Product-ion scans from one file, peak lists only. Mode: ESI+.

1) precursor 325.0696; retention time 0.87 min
m/z 325.070; 100%.

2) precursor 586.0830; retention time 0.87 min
m/z 286.063; 100% | 287.060; 10% | 364.077; 11% | 456.149; 92% | 457.152; 22% | 571.118; 26% | 572.122; 6% | 586.083; 86%.

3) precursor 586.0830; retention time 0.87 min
m/z 430.056; 100%.

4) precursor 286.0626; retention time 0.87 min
m/z 247.056; 18% | 286.063; 100%.

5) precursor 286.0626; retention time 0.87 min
m/z 79.022; 100% | 98.975; 8% | 176.989; 13% | 179.070; 35% | 195.000; 19% | 237.010; 11% | 271.049; 22%.

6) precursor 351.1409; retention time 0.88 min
m/z 351.141; 100%.

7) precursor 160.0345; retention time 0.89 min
m/z 61.011; 1% | 63.007; 1% | 63.998; 4% | 65.994; 4% | 79.022; 77% | 80.021; 21% | 80.025; 66% | 81.017; 100% | 82.021; 66% | 116.005; 6% | 117.003; 1% | 118.001; 5% | 127.007; 1%.

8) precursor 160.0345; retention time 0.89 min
m/z 62.015; 1% | 63.998; 4% | 64.010; 1% | 65.994; 4% | 79.022; 76% | 80.021; 22% | 80.025; 65% | 81.017; 100% | 82.021; 66% | 116.005; 6% | 117.003; 2% | 118.002; 6% | 125.011; 1% | 127.007; 1%.

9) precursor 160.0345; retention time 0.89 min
m/z 61.011; 1% | 63.007; 1% | 63.998; 4% | 65.994; 4% | 79.022; 79% | 80.021; 22% | 80.025; 69% | 81.017; 100% | 82.021; 69% | 116.005; 5% | 117.003; 1% | 118.001; 5% | 125.010; 1% | 127.007; 1%.

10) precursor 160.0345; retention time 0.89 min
m/z 61.011; 1% | 63.007; 2% | 63.998; 4% | 65.994; 4% | 79.022; 77% | 80.021; 23% | 80.025; 69% | 81.017; 100% | 82.021; 68% | 116.005; 6% | 117.003; 2% | 118.001; 5% | 127.006; 1% | 140.010; 1%.

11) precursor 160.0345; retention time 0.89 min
m/z 63.007; 1% | 63.998; 4% | 65.002; 1% | 65.994; 4% | 79.022; 78% | 80.021; 23% | 80.025; 66% | 81.017; 100% | 82.021; 67% | 116.005; 5% | 117.002; 1% | 118.001; 6% | 125.011; 1%.

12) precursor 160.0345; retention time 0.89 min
m/z 61.011; 1% | 62.015; 1% | 63.007; 1% | 63.998; 4% | 65.994; 4% | 66.997; 1% | 79.022; 79% | 80.021; 22% | 80.025; 65% | 81.017; 100% | 82.021; 69% | 116.005; 6% | 117.003; 2% | 118.001; 5%.

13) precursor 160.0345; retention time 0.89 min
m/z 61.011; 1% | 62.015; 1% | 63.007; 1% | 63.998; 4% | 65.994; 4% | 79.022; 80% | 80.021; 23% | 80.025; 70% | 81.017; 100% | 82.021; 69% | 116.005; 6% | 117.003; 1% | 118.002; 6% | 140.010; 1%.

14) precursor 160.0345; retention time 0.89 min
m/z 61.011; 1% | 63.007; 1% | 63.998; 4% | 65.994; 4% | 79.022; 76% | 80.021; 23% | 80.025; 67% | 81.017; 100% | 82.021; 67% | 116.005; 7% | 117.003; 2% | 118.002; 7% | 125.011; 1% | 127.007; 1%.

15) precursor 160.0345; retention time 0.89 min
m/z 61.011; 1% | 62.015; 1% | 63.007; 1% | 63.998; 4% | 65.994; 4% | 79.022; 80% | 80.021; 24% | 80.025; 68% | 81.017; 100% | 82.021; 69% | 116.005; 6% | 117.003; 1% | 118.001; 5% | 140.010; 1%.

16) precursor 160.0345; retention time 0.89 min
m/z 61.011; 2% | 63.007; 1% | 63.998; 4% | 64.998; 1% | 65.994; 4% | 79.022; 79% | 80.021; 24% | 80.025; 69% | 81.017; 100% | 82.021; 69% | 116.005; 5% | 117.003; 1% | 118.001; 5%.

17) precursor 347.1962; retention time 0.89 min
m/z 343.201; 27% | 347.196; 100%.

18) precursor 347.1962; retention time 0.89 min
m/z 79.022; 20% | 92.026; 6% | 126.091; 7% | 152.107; 6% | 170.117; 10% | 329.186; 16% | 347.196; 100%.

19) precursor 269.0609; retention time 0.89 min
m/z 230.054; 29% | 269.061; 100%.

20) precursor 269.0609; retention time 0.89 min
m/z 79.022; 100% | 85.029; 26% | 131.049; 89% | 146.946; 26% | 230.054; 77% | 240.031; 23%.

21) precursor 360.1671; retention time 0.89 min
m/z 230.054; 29% | 269.061; 100% | 270.057; 9% | 308.067; 25% | 360.167; 49%.

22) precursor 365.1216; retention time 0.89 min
m/z 230.054; 29% | 269.061; 100% | 270.057; 9% | 308.067; 25% | 346.150; 83% | 347.152; 18% | 360.167; 49% | 365.122; 39%.

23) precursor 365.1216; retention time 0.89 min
m/z 365.121; 100%.

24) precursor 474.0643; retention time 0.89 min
m/z 230.054; 29% | 269.061; 100% | 270.057; 9% | 308.067; 25% | 346.150; 83% | 347.152; 18% | 360.167; 49% | 365.122; 39% | 410.181; 29% | 474.064; 35%.

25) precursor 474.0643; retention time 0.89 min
m/z 131.049; 100% | 378.040; 57%.

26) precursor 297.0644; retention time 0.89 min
m/z 297.064; 100%.

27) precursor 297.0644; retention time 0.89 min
m/z 61.011; 65% | 79.022; 27% | 163.039; 74% | 218.912; 27% | 236.984; 100% | 258.057; 30%.

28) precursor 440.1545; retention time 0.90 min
m/z 308.047; 3% | 440.155; 100%.

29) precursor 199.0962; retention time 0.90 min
m/z 199.096; 100%.

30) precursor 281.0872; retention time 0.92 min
m/z 281.087; 100%.

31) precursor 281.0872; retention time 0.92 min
m/z 79.022; 100% | 92.028; 46% | 98.976; 48% | 177.007; 51%.

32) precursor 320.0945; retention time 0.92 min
m/z 79.022; 88% | 84.960; 40% | 98.976; 26% | 116.986; 14% | 158.996; 16% | 162.974; 19% | 177.007; 19% | 180.984; 61% | 181.988; 37% | 240.987; 14% | 241.990; 25% | 242.080; 17% | 251.085; 14% | 281.087; 100%.

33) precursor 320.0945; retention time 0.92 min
m/z 79.022; 55% | 84.960; 59% | 98.976; 22% | 116.986; 15% | 158.025; 14% | 162.974; 37% | 163.977; 16% | 180.984; 99% | 181.987; 54% | 198.995; 22% | 240.988; 23% | 241.990; 40% | 242.081; 17% | 281.088; 100%.

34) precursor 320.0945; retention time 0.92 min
m/z 79.022; 100% | 84.960; 62% | 92.025; 9% | 98.976; 16% | 102.970; 14% | 162.974; 34% | 163.977; 19% | 180.984; 98% | 181.987; 64% | 198.995; 19% | 240.988; 18% | 241.990; 36% | 251.087; 9% | 281.088; 68%.

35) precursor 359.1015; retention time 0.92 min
m/z 79.022; 26% | 98.975; 7% | 116.986; 5% | 158.025; 5% | 158.996; 12% | 176.989; 7% | 177.007; 8% | 195.000; 7% | 220.086; 5% | 242.080; 12% | 251.086; 11% | 281.087; 100% | 321.102; 3% | 339.113; 5%.

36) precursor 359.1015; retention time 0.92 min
m/z 79.022; 33% | 85.029; 4% | 98.976; 9% | 158.025; 6% | 158.997; 13% | 176.989; 8% | 177.007; 10% | 195.000; 8% | 220.086; 4% | 237.009; 5% | 242.080; 14% | 251.086; 12% | 281.087; 100% | 339.112; 6%.

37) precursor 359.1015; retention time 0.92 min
m/z 79.022; 36% | 92.028; 4% | 98.976; 6% | 158.996; 9% | 176.990; 4% | 177.007; 6% | 195.000; 6% | 220.086; 4% | 233.075; 4% | 242.080; 14% | 251.086; 11% | 281.087; 100% | 321.101; 5% | 339.111; 8%.

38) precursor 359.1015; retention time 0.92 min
m/z 79.022; 29% | 98.976; 10% | 158.997; 9% | 176.990; 10% | 177.007; 11% | 195.000; 12% | 220.086; 5% | 242.080; 15% | 251.086; 11% | 281.087; 100% | 321.101; 5% | 339.111; 5%.

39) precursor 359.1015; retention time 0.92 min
m/z 79.022; 25% | 158.996; 16% | 251.086; 32% | 281.087; 100%.

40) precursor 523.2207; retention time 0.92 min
m/z 281.087; 33% | 320.094; 78% | 321.095; 11% | 328.081; 3% | 359.102; 100% | 360.101; 16% | 367.088; 18% | 368.088; 6% | 398.108; 9% | 462.233; 22% | 463.237; 5% | 467.189; 12% | 503.188; 3% | 523.221; 24%.

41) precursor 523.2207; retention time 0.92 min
m/z 63.998; 3% | 79.022; 100% | 92.027; 5% | 247.133; 4% | 265.143; 4% | 283.154; 6%.

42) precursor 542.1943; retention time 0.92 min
m/z 281.087; 33% | 320.094; 78% | 321.095; 11% | 328.081; 3% | 359.102; 100% | 360.101; 16% | 367.088; 18% | 368.088; 6% | 398.108; 9% | 467.189; 12% | 503.188; 3% | 523.221; 24% | 524.224; 6% | 542.194; 23%.

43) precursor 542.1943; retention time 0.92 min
m/z 85.029; 16% | 242.081; 11% | 293.122; 9% | 321.101; 11% | 339.113; 18% | 374.148; 29% | 374.651; 14% | 464.180; 100% | 464.681; 45% | 501.164; 14%.

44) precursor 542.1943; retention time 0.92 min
m/z 374.149; 26% | 464.180; 100% | 464.680; 43%.

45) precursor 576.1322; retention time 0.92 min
m/z 92.028; 13% | 161.961; 11% | 191.954; 84% | 204.962; 12% | 209.965; 42% | 284.034; 21% | 293.985; 42% | 302.045; 15% | 311.998; 42% | 498.118; 100% | 576.128; 18%.

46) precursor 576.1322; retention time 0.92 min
m/z 92.029; 21% | 191.954; 70% | 209.964; 31% | 293.986; 35% | 311.996; 54% | 498.119; 100%.

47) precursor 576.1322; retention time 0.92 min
m/z 92.026; 31% | 191.954; 90% | 209.964; 33% | 293.985; 38% | 311.996; 55% | 498.117; 100%.

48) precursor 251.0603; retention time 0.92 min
m/z 251.060; 100%.

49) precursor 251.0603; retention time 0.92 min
m/z 61.011; 4% | 63.998; 6% | 79.022; 100% | 98.976; 16% | 116.986; 8% | 158.996; 6% | 177.007; 5% | 225.043; 7% | 243.054; 23%.

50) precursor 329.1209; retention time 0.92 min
m/z 92.028; 27% | 329.120; 100%.

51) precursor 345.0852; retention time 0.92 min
m/z 79.022; 27% | 92.028; 27% | 98.976; 88% | 116.986; 50% | 158.997; 36% | 243.055; 100% | 345.086; 59%.

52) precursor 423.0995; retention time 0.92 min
m/z 251.060; 34% | 252.059; 5% | 264.077; 14% | 291.086; 14% | 323.160; 3% | 324.165; 100% | 325.169; 17% | 345.086; 33% | 346.089; 5% | 423.100; 35%.

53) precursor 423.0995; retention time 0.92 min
m/z 98.976; 53% | 116.986; 30% | 158.997; 22% | 177.007; 26% | 225.043; 16% | 243.054; 90% | 261.064; 19% | 345.086; 100%.

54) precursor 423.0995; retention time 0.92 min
m/z 243.054; 78% | 345.085; 100%.

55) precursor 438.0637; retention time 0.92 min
m/z 215.972; 44% | 342.040; 42% | 360.050; 100%.

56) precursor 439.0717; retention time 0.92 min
m/z 251.060; 66% | 252.059; 9% | 291.086; 27% | 329.121; 59% | 330.124; 8% | 345.086; 65% | 346.089; 9% | 423.100; 68% | 424.103; 8% | 439.072; 100%.

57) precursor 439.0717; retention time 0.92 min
m/z 92.029; 28% | 132.958; 31% | 174.969; 31% | 197.026; 26% | 241.016; 62% | 259.027; 29% | 361.058; 100%.

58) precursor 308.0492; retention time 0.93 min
m/z 261.053; 35% | 308.049; 100%.

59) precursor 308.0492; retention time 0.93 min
m/z 79.022; 49% | 98.976; 8% | 116.986; 4% | 135.044; 6% | 145.029; 6% | 163.039; 100% | 164.042; 8% | 176.989; 32% | 195.000; 44% | 230.036; 12% | 237.010; 24% | 239.041; 19% | 269.040; 7% | 279.018; 6%.

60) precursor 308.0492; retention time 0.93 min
m/z 79.022; 54% | 98.976; 11% | 135.044; 9% | 145.028; 8% | 163.039; 100% | 164.042; 11% | 176.989; 36% | 195.000; 44% | 230.035; 22% | 237.009; 25% | 239.040; 28% | 269.042; 11%.

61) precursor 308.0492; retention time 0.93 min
m/z 79.022; 43% | 92.027; 24% | 121.028; 14% | 163.039; 100% | 176.989; 28% | 194.999; 27% | 230.036; 16% | 237.010; 13% | 239.041; 18%.

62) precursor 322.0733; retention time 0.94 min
m/z 283.066; 54% | 315.141; 24% | 316.140; 36% | 322.073; 100%.

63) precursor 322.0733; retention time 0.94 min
m/z 79.022; 92% | 180.984; 52% | 244.059; 97% | 253.066; 91% | 283.065; 100%.

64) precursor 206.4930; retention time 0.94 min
m/z 61.011; 12% | 62.990; 19% | 78.014; 100% | 79.021; 34% | 125.989; 11% | 134.956; 9% | 144.988; 46% | 146.986; 12% | 150.951; 9% | 152.967; 9% | 154.992; 9% | 155.991; 29% | 178.945; 28% | 196.956; 40%.

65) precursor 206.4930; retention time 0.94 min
m/z 61.011; 10% | 62.990; 26% | 78.014; 100% | 79.021; 36% | 125.989; 9% | 134.956; 12% | 144.987; 40% | 146.986; 10% | 152.966; 9% | 155.991; 38% | 178.946; 30% | 196.956; 48%.

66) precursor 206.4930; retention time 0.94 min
m/z 61.011; 9% | 62.990; 21% | 78.014; 100% | 79.021; 39% | 92.027; 8% | 144.988; 54% | 146.985; 13% | 150.951; 16% | 154.993; 10% | 155.991; 34% | 178.945; 25% | 196.956; 41%.

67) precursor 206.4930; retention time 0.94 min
m/z 61.011; 9% | 62.990; 32% | 78.014; 100% | 79.021; 47% | 125.989; 12% | 134.956; 9% | 144.987; 61% | 150.951; 13% | 153.993; 9% | 154.993; 13% | 155.990; 30% | 168.961; 13% | 178.946; 32% | 196.956; 43%.

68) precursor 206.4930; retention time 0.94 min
m/z 61.011; 11% | 62.990; 27% | 78.014; 100% | 79.022; 36% | 92.029; 9% | 125.989; 9% | 134.955; 9% | 144.987; 49% | 146.985; 16% | 150.951; 9% | 154.993; 10% | 155.990; 31% | 178.945; 29% | 196.956; 45%.

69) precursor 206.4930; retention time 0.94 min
m/z 62.991; 25% | 78.014; 100% | 79.021; 34% | 134.956; 14% | 144.987; 54% | 146.985; 8% | 150.951; 9% | 152.967; 8% | 155.991; 37% | 168.961; 10% | 178.946; 22% | 196.956; 40%.

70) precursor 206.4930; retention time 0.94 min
m/z 62.990; 22% | 78.014; 100% | 79.022; 49% | 92.028; 11% | 144.988; 63% | 146.985; 16% | 150.950; 14% | 155.990; 51% | 178.946; 27% | 196.956; 47%.

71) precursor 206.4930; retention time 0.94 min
m/z 61.011; 14% | 62.990; 25% | 78.014; 100% | 79.021; 41% | 125.989; 14% | 134.956; 8% | 144.988; 53% | 146.986; 15% | 150.951; 16% | 155.991; 27% | 168.962; 10% | 178.945; 25% | 196.956; 46%.

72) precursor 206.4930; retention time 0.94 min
m/z 61.011; 11% | 62.990; 26% | 78.014; 100% | 79.021; 63% | 144.987; 59% | 155.991; 28% | 178.946; 31% | 196.956; 46%.

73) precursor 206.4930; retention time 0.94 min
m/z 61.011; 12% | 62.990; 25% | 78.014; 100% | 79.021; 42% | 92.027; 15% | 144.987; 60% | 155.990; 30% | 178.945; 25% | 196.956; 45%.

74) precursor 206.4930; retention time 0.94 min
m/z 62.990; 27% | 78.014; 100% | 79.021; 54% | 128.107; 16% | 144.987; 51% | 146.985; 14% | 155.990; 35% | 178.945; 30% | 196.956; 54%.

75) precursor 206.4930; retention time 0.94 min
m/z 62.990; 31% | 78.014; 100% | 79.022; 50% | 128.106; 13% | 144.988; 53% | 150.951; 13% | 155.991; 28% | 178.945; 32% | 196.956; 42%.

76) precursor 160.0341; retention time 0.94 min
m/z 160.034; 100%.

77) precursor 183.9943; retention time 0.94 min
m/z 176.008; 100% | 183.994; 19%.

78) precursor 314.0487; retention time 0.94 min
m/z 163.038; 11% | 164.042; 1% | 274.034; 1% | 275.042; 100% | 276.040; 11% | 277.039; 2% | 314.049; 59%.

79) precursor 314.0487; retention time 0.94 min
m/z 79.022; 28% | 117.033; 3% | 134.978; 6% | 135.044; 9% | 145.028; 9% | 152.989; 5% | 163.039; 100% | 164.042; 8% | 222.995; 8% | 245.040; 4% | 249.007; 4% | 275.041; 5% | 291.020; 5% | 309.031; 28%.

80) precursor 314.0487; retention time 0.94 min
m/z 79.022; 28% | 117.034; 3% | 134.979; 7% | 135.044; 8% | 145.028; 8% | 152.989; 6% | 163.039; 100% | 164.042; 10% | 222.995; 7% | 245.041; 4% | 249.008; 5% | 275.041; 5% | 291.021; 6% | 309.031; 27%.

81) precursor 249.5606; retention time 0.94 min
m/z 249.561; 100%.

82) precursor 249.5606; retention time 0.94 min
m/z 79.022; 100% | 98.976; 12% | 187.001; 9% | 188.924; 28% | 188.997; 11% | 211.055; 11%.

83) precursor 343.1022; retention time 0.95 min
m/z 343.102; 100%.

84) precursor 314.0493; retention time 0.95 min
m/z 79.022; 29% | 134.979; 7% | 135.044; 11% | 145.029; 10% | 152.990; 9% | 163.039; 100% | 164.042; 7% | 309.032; 27%.

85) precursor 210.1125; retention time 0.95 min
m/z 210.113; 100%.

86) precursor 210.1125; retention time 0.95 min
m/z 92.030; 9% | 96.045; 49% | 210.113; 100%.

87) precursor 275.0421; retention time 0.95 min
m/z 79.022; 40% | 90.948; 12% | 105.917; 10% | 134.979; 11% | 135.044; 16% | 151.959; 12% | 152.960; 11% | 152.990; 11% | 163.039; 100% | 195.949; 20% | 196.950; 26% | 213.959; 10% | 214.962; 20% | 222.995; 10%.

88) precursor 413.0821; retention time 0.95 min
m/z 163.038; 5% | 275.042; 52% | 276.040; 6% | 314.049; 30% | 315.047; 5% | 355.102; 100% | 356.105; 18% | 372.128; 15% | 374.074; 3% | 377.084; 31% | 378.087; 5% | 387.045; 4% | 400.160; 6% | 413.082; 26%.

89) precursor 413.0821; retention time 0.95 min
m/z 117.034; 3% | 135.044; 8% | 145.028; 8% | 163.039; 100% | 164.042; 8% | 213.006; 2% | 231.018; 3% | 249.029; 4% | 255.017; 5% | 273.028; 7% | 374.075; 25% | 393.048; 3% | 405.072; 2% | 411.060; 7%.

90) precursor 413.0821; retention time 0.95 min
m/z 92.028; 4% | 135.044; 7% | 145.028; 9% | 161.012; 3% | 163.039; 100% | 164.042; 9% | 231.017; 3% | 249.027; 4% | 255.017; 5% | 273.028; 6% | 374.075; 28% | 393.048; 3% | 405.070; 2% | 411.059; 7%.

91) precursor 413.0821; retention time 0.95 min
m/z 117.034; 2% | 135.044; 8% | 145.028; 9% | 163.039; 100% | 164.042; 8% | 203.023; 3% | 231.018; 4% | 249.028; 3% | 255.017; 5% | 273.028; 8% | 374.076; 26% | 393.049; 3% | 405.070; 3% | 411.062; 6%.
